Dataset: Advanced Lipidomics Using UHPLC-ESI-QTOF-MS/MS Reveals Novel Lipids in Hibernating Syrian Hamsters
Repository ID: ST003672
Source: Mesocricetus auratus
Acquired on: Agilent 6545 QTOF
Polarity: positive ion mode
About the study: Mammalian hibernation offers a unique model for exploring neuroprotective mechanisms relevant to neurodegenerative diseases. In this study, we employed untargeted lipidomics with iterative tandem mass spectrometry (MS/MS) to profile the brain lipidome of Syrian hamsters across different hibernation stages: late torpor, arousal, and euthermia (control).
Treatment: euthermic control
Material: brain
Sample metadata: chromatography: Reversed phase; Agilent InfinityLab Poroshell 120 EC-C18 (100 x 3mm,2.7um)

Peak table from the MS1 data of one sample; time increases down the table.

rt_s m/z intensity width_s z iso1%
49 103.055 1.9e3 5 - -
49 167.090 1.1e3 5 - -
49 241.998 9.5e2 4 - -
49 109.076 9.4e2 8 - -
49 107.050 8.7e2 10 - -
49 298.993 8.6e2 12 - -
49 282.146 8.3e2 6 - -
49 130.087 8.0e2 4 - -
50 176.875 1.7e3 10 - -
50 152.071 6.2e2 24 - -
50 381.251 6.0e2 6 - -
50 176.102 5.4e2 4 - -
51 331.117 2.5e3 4 - -
51 161.096 6.9e2 10 - -
52 309.227 1.6e3 5 - -
52 251.185 1.1e3 5 - -
52 216.159 7.8e2 6 - -
53 323.128 2.1e3 4 - -
53 160.902 2.0e3 15 - -
53 203.150 1.6e3 10 - -
53 324.228 8.6e2 45 - -
53 321.148 8.3e2 4 - -
53 320.975 7.7e2 20 - -
53 326.196 6.0e2 8 - -
53 216.195 5.7e2 6 - -
53 429.378 5.1e2 28 - -
53 291.130 5.1e2 17 - -
54 189.134 1.3e3 20 - -
54 127.039 1.0e3 29 - -
54 178.107 7.9e2 6 - -
54 335.165 5.1e2 5 - -
55 228.195 2.4e3 5 - -
55 318.276 1.7e3 6 - -
55 283.019 1.3e3 50 - -
55 307.133 9.1e2 10 - -
55 337.146 8.9e2 22 - -
55 243.026 5.2e2 19 - -
56 161.129 1.5e3 13 - -
56 400.292 8.3e2 58 - -
56 225.016 5.7e2 16 - -
56 222.029 5.4e2 16 - -
57 485.358 2.8e3 4 - -
57 252.123 9.0e2 129 - -
57 251.184 6.4e2 20 - -
58 418.243 3.5e3 4 1 28
58 149.100 8.4e2 107 - -
58 171.155 7.4e2 28 - -
58 295.208 5.2e2 17 - -
59 257.953 6.8e2 18 - -
60 144.927 2.1e3 32 - -
60 158.092 8.5e2 20 - -
61 618.348 2.3e3 4 - -
61 659.374 2.2e3 3 - -
61 267.171 1.4e3 3 - -
61 206.055 1.1e3 33 - -
61 202.217 7.4e2 8 - -
61 325.229 7.0e2 75 - -
61 453.397 5.2e2 14 - -
62 430.244 2.0e3 4 1 30
64 185.078 8.3e2 24 - -
65 281.138 4.0e3 4 - -
65 460.269 3.4e3 3 - -
65 135.081 3.0e3 4 - -
65 453.167 2.1e3 3 - -
65 574.338 1.6e3 4 - -
65 516.331 1.5e3 4 - -
65 295.118 1.4e3 4 - -
65 562.337 1.2e3 4 - -
65 382.281 6.7e2 23 - -
65 107.086 5.2e2 23 - -
66 488.300 9.0e2 5 - -
66 437.193 8.9e2 4 - -
66 511.281 8.7e2 4 - -
67 178.123 1.5e3 194 - -
67 435.263 5.2e2 20 - -
67 283.239 5.1e2 24 - -
68 130.097 1.4e3 20 - -
68 180.903 7.8e2 36 - -
69 599.389 1.5e3 4 1 42
69 305.000 1.1e3 41 - -
69 157.081 9.4e2 34 - -
69 321.149 5.6e2 5 - -
69 215.176 5.4e2 34 - -
70 316.234 1.1e3 181 - -
70 241.979 6.1e2 36 - -
71 111.076 9.3e2 17 - -
71 355.069 6.8e2 10 - -
74 272.259 8.4e2 6 - -
74 122.054 7.8e2 82 - -
75 343.295 5.1e3 5 1 20
75 130.087 1.8e3 18 - -
75 401.348 1.5e3 6 - -
75 189.160 6.5e2 25 - -
75 240.232 5.5e2 13 - -
76 147.114 7.5e2 31 - -
77 285.229 4.6e3 386 - -
77 223.064 1.1e3 4 - -
77 327.253 8.4e2 18 - -
77 327.078 5.5e2 5 - -
78 230.248 2.9e3 5 - -
78 271.237 8.3e2 4 - -
78 238.144 7.0e2 21 - -
79 403.316 1.2e3 12 1 37
79 202.885 6.6e2 47 - -
79 192.123 6.2e2 52 - -
82 254.138 1.3e3 123 1 24
82 495.426 6.4e2 4 - -
83 226.134 1.3e3 164 - -
83 301.285 8.6e2 4 - -
84 297.243 5.5e2 19 - -
84 116.144 5.4e2 20 - -
84 251.185 5.1e2 6 - -
86 414.319 7.9e2 8 - -
86 174.149 5.1e2 46 - -
87 414.315 5.8e2 11 - -
87 338.254 5.1e2 64 - -
88 171.156 5.7e2 13 - -
90 244.263 4.6e3 6 1 20
90 288.253 1.1e3 5 - -
90 114.110 6.7e2 13 - -
90 342.265 5.6e2 122 - -
92 454.347 2.3e3 216 - -
93 664.458 6.6e2 33 - -
93 156.101 5.6e2 28 - -
94 336.312 1.0e3 4 - -
94 319.283 7.1e2 11 - -
95 164.930 2.5e3 105 - -
96 279.159 9.3e2 8 - -
96 399.250 9.0e2 3 - -
96 620.436 6.0e2 4 - -
97 149.023 2.4e3 12 - -
98 576.410 9.1e2 5 - -
98 209.164 5.7e2 21 - -
99 372.310 5.1e3 4 - -
99 297.082 2.7e3 4 1 27
99 223.063 2.1e3 4 - -
99 389.112 1.3e3 4 - -
99 371.102 9.3e2 4 - -
99 158.997 6.3e2 138 - -
99 152.143 5.4e2 13 - -
100 592.264 1.5e3 5 - -
100 142.948 7.3e2 78 - -
100 614.246 7.0e2 8 - -
100 115.093 6.1e2 44 - -
101 532.384 2.5e3 4 - -
101 273.185 8.3e2 25 - -
101 252.159 8.2e2 58 - -
101 234.918 5.6e2 130 - -
101 374.326 5.3e2 14 - -
102 357.300 1.2e3 10 1 39
103 488.358 3.9e3 5 1 31
103 157.109 2.4e3 5 - -
103 157.975 1.9e3 5 - -
103 760.583 7.8e2 9 - -
103 397.293 6.9e2 9 - -
104 371.326 2.2e3 6 - -
104 429.380 9.6e2 6 - -
104 274.274 7.5e2 4 - -
104 339.289 6.2e2 10 - -
104 440.357 6.0e2 9 - -
104 423.336 5.1e2 12 - -
105 355.284 4.2e3 10 1 22
105 230.248 2.2e3 8 - -
105 395.277 1.4e3 9 - -
105 373.295 1.4e3 7 - -
106 287.208 1.3e3 198 - -
106 281.248 6.5e2 36 - -
106 228.901 6.2e2 86 - -
106 396.332 6.1e2 6 - -
108 468.308 9.8e2 4 - -
108 416.337 9.4e2 5 - -
108 172.097 6.5e2 132 - -
108 383.329 5.8e2 105 - -
109 400.306 4.4e3 4 1 21
109 383.280 9.8e2 4 - -
109 258.279 8.0e2 8 - -
110 566.427 5.8e2 92 - -
110 171.155 5.6e2 18 - -
111 398.313 4.6e3 391 - -
111 766.531 8.2e2 6 - -
112 356.281 1.8e3 4 - -
112 397.305 1.2e3 5 - -
112 140.069 5.6e2 86 - -
113 403.233 2.2e3 133 - -
113 722.506 1.2e3 7 1 50
114 288.290 2.3e3 7 1 22
115 298.274 1.2e3 6 - -
115 258.181 1.0e3 155 - -
115 280.263 5.8e2 8 - -
116 678.478 1.3e3 6 - -
116 119.050 8.3e2 77 - -
117 186.912 1.9e3 110 - -
117 472.343 1.3e3 4 - -
118 172.115 6.3e2 23 - -
119 494.324 4.8e3 8 1 29
119 634.453 1.4e3 6 1 38
119 206.915 9.2e2 265 - -
120 124.025 8.2e2 52 - -
120 262.981 7.0e2 71 - -
121 395.276 1.7e3 5 - -
121 279.093 1.2e3 178 - -
121 286.232 1.0e3 192 - -
121 210.113 7.0e2 166 - -
122 390.320 1.5e3 4 - -
122 590.426 1.4e3 6 1 42
123 114.092 3.9e3 242 - -
123 548.274 3.7e3 5 - -
123 570.257 1.6e3 5 - -
123 555.293 8.9e2 4 - -
124 452.277 1.0e3 6 - -
124 400.292 8.4e2 182 - -
124 864.625 6.8e2 5 - -
125 546.400 1.5e3 6 1 43
126 456.285 2.8e3 5 1 34
126 398.232 2.7e3 5 1 31
126 590.321 1.9e3 5 - -
126 301.223 6.1e2 21 - -
127 524.276 3.3e3 4 1 25
127 208.133 9.0e2 143 - -
127 820.598 9.0e2 7 - -
128 546.257 1.3e3 4 - -
128 140.002 1.1e3 9 - -
128 180.978 6.1e2 63 - -
128 263.081 5.4e2 50 - -
128 159.033 5.3e2 8 - -
128 361.275 5.3e2 4 - -
129 465.357 2.9e3 7 1 29
129 407.301 1.6e3 6 1 27
129 776.571 1.4e3 5 1 47
129 502.374 1.4e3 7 - -
129 433.329 7.3e2 7 - -
129 427.388 5.8e2 79 - -
130 332.964 1.7e3 4 - -
130 114.110 6.1e2 34 - -
130 339.289 5.4e2 12 - -
130 253.127 5.1e2 33 - -
131 566.321 2.3e3 5 1 38
131 602.392 9.5e2 4 - -
131 690.215 7.4e2 4 - -
131 668.230 5.8e2 4 - -
132 570.256 4.9e3 5 1 32
132 272.295 2.5e3 7 - -
132 732.546 2.0e3 6 1 35
132 458.347 1.2e3 6 - -
132 250.143 1.2e3 146 - -
132 758.204 1.0e3 5 - -
132 652.259 9.7e2 4 - -
132 342.300 8.4e2 4 - -
132 103.956 5.3e2 75 - -
133 318.299 6.7e2 6 - -
133 264.159 6.1e2 31 - -
134 325.227 5.8e2 32 - -
135 688.520 2.7e3 5 1 43
135 285.334 9.5e2 15 - -
135 268.914 6.4e2 10 - -
135 414.321 5.9e2 10 - -
135 463.315 5.8e2 26 - -
136 546.257 3.9e3 4 1 34
136 116.144 5.9e2 87 - -
138 644.494 4.3e3 5 1 31
138 298.083 2.3e3 5 - -
138 129.110 9.0e2 178 - -
139 445.120 4.9e3 5 1 41
139 341.263 2.8e3 222 - -
139 149.045 2.6e3 4 - -
139 167.055 2.3e3 4 - -
139 281.051 2.2e3 4 1 30
139 521.184 1.4e3 4 1 41
139 299.081 1.3e3 4 - -
139 401.292 1.0e3 12 1 39
139 480.158 1.0e3 4 - -
139 207.032 7.8e2 4 - -
139 485.112 7.0e2 5 - -
139 481.158 6.3e2 4 - -
139 355.068 6.0e2 4 - -
140 478.293 1.4e3 5 - -
141 459.344 2.2e3 8 1 37
141 455.299 9.1e2 8 - -
141 450.358 6.5e2 5 - -
142 202.217 5.4e2 40 - -
142 226.180 5.3e2 19 - -
143 508.340 8.5e2 4 - -
144 407.256 9.2e2 4 - -
144 377.234 7.6e2 4 - -
145 368.316 1.6e3 7 - -
145 475.337 5.7e2 6 - -
146 518.322 2.9e3 5 1 30
146 373.212 1.2e3 4 - -
146 351.229 1.1e3 5 - -
146 455.214 1.1e3 5 - -
146 346.273 1.0e3 4 - -
146 413.203 7.6e2 4 - -
146 459.379 6.9e2 4 - -
146 367.202 5.7e2 4 - -
146 570.355 5.6e2 8 - -
147 455.348 6.0e2 81 - -
148 329.160 8.3e2 103 - -
148 504.310 8.2e2 5 - -
150 372.347 5.8e2 6 - -
151 454.292 4.1e3 5 1 32
151 476.275 7.8e2 5 - -
151 529.311 5.1e2 7 - -
152 282.279 4.1e3 7 1 21
152 298.274 1.4e3 7 - -
152 399.358 1.1e3 12 - -
152 313.273 5.3e2 4 - -
153 496.420 2.0e3 83 1 42
153 546.355 9.9e2 5 - -
153 317.245 5.8e2 19 - -
154 570.355 2.4e3 5 1 38
154 407.337 8.7e2 5 - -
154 465.387 6.0e2 6 - -
155 376.318 5.7e2 5 - -
155 379.239 5.6e2 6 - -
156 412.389 3.5e3 5 1 32
156 544.338 3.3e3 5 1 22
156 349.211 1.9e3 4 - -
156 443.305 1.3e3 19 - -
156 431.215 1.2e3 4 - -
156 423.337 1.1e3 5 - -
156 322.272 8.1e2 10 - -
156 158.154 5.9e2 7 - -
156 465.330 5.2e2 27 - -
157 600.324 3.0e3 5 - -
157 428.373 2.3e3 6 - -
157 504.308 1.3e3 7 1 28
157 395.305 1.3e3 6 1 28
157 580.408 1.3e3 4 - -
157 429.290 1.1e3 11 - -
157 409.321 9.8e2 20 1 43
157 371.101 8.0e2 4 - -
157 560.311 7.6e2 4 - -
157 258.278 7.4e2 15 - -
157 534.297 6.8e2 4 - -
157 686.262 6.3e2 4 - -
157 415.274 5.9e2 6 - -
158 380.337 3.6e3 6 1 22
158 363.310 1.9e3 6 1 24
158 421.362 6.8e2 6 - -
158 459.379 6.1e2 7 - -
158 141.113 5.5e2 83 - -
159 338.254 5.6e2 32 - -
160 528.308 4.4e3 4 1 30
160 476.373 1.4e3 5 - -
160 572.371 1.0e3 4 - -
160 550.290 8.7e2 4 - -
161 325.234 4.3e3 5 1 16
161 303.252 6.4e2 4 - -
161 116.054 5.5e2 14 - -
162 302.305 3.9e3 7 1 23
162 352.321 2.6e3 5 1 36
162 316.321 1.2e3 9 - -
162 423.343 1.0e3 12 - -
162 425.215 5.6e2 49 - -
163 476.274 3.7e3 4 1 28
163 502.290 3.6e3 5 - -
163 498.257 2.2e3 4 - -
163 524.273 1.6e3 6 - -
163 319.284 1.1e3 7 - -
163 336.311 1.0e3 6 - -
163 368.352 8.4e2 6 1 32
163 339.290 6.7e2 6 - -
164 430.342 1.2e3 4 - -
164 372.290 7.4e2 6 - -
164 114.110 6.8e2 61 - -
164 436.279 5.7e2 9 - -
164 106.086 5.5e2 35 - -
166 552.306 1.5e3 4 - -
166 574.287 6.9e2 4 - -
167 580.409 3.2e3 5 1 31
167 275.258 1.1e3 6 - -
168 406.342 4.2e3 5 1 27
168 348.289 3.6e3 5 1 32
168 626.340 1.6e3 6 - -
168 504.309 1.0e3 5 - -
169 324.290 1.2e3 5 - -
170 572.370 3.2e3 5 1 29
170 382.341 7.8e2 4 - -
170 152.143 5.3e2 25 - -
171 499.411 6.3e2 6 - -
171 610.335 5.5e2 4 - -
171 174.149 5.5e2 41 - -
172 583.324 3.0e3 5 1 33
172 623.316 1.3e3 5 - -
172 645.297 7.5e2 4 - -
173 524.272 3.5e3 6 1 28
173 606.274 1.1e3 5 - -
173 435.266 8.8e2 44 - -
173 712.220 8.8e2 4 - -
174 171.138 5.1e2 11 - -
175 526.314 5.1e3 5 1 26
175 574.288 1.2e3 4 - -
175 570.278 7.7e2 5 - -
175 592.259 6.0e2 5 - -
176 552.306 2.0e3 5 1 32
176 315.253 9.1e2 4 - -
176 548.296 8.1e2 7 - -
178 420.311 2.7e3 5 - -
178 403.285 7.5e2 4 - -
178 228.195 7.0e2 27 - -
